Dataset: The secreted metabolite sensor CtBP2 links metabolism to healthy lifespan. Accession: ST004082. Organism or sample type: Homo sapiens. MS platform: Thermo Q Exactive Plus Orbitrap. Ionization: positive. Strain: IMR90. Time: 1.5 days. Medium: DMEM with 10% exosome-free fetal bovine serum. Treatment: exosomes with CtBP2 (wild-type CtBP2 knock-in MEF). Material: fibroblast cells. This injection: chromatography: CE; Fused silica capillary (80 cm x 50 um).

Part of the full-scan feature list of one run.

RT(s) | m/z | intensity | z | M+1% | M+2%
410 | 593.705 | 1.2e4 | - | - | -
410 | 709.790 | 1.5e5 | 1 | 8 | -
410 | 710.220 | 1.3e5 | - | - | -
410 | 184.169 | 1.3e5 | 1 | 11 | -
410 | 706.081 | 1.2e5 | - | - | -
410 | 621.443 | 1.1e5 | - | - | -
410 | 828.756 | 9.6e4 | - | - | -
410 | 827.754 | 7.4e4 | - | - | -
410 | 708.366 | 5.7e4 | - | - | -
410 | 73.065 | 5.4e4 | - | - | -
410 | 710.506 | 4.4e4 | - | - | -
410 | 87.080 | 3.9e4 | - | - | -
410 | 88.112 | 3.8e4 | - | - | -
410 | 705.795 | 3.2e4 | - | - | -
410 | 623.568 | 2.8e4 | - | - | -
410 | 830.419 | 2.8e4 | - | - | -
410 | 552.506 | 2.8e4 | - | - | -
410 | 831.422 | 2.4e4 | - | - | -
410 | 618.449 | 2.1e4 | - | - | -
410 | 128.718 | 2.0e4 | - | - | -
410 | 135.568 | 2.0e4 | - | - | -
410 | 154.058 | 1.6e4 | - | - | -
410 | 708.080 | 1.6e4 | - | - | -
410 | 593.906 | 1.4e4 | - | - | -
410 | 699.645 | 1.4e4 | - | - | -
410 | 771.233 | 1.3e4 | - | - | -
410 | 543.561 | 1.2e4 | - | - | -
411 | 710.363 | 8.0e4 | - | - | -
411 | 621.318 | 6.9e4 | - | - | -
411 | 708.223 | 3.3e4 | - | - | -
411 | 617.697 | 2.3e4 | - | - | -
411 | 621.819 | 2.3e4 | - | - | -
411 | 712.791 | 2.2e4 | - | - | -
411 | 623.443 | 2.2e4 | - | - | -
411 | 552.395 | 2.0e4 | 3 | 62 | -
411 | 549.510 | 1.6e4 | - | - | -
411 | 552.284 | 1.4e4 | 3 | 61 | -
411 | 543.310 | 1.3e4 | - | - | -
411 | 646.913 | 1.3e4 | - | - | -
411 | 620.448 | 1.3e4 | - | - | -
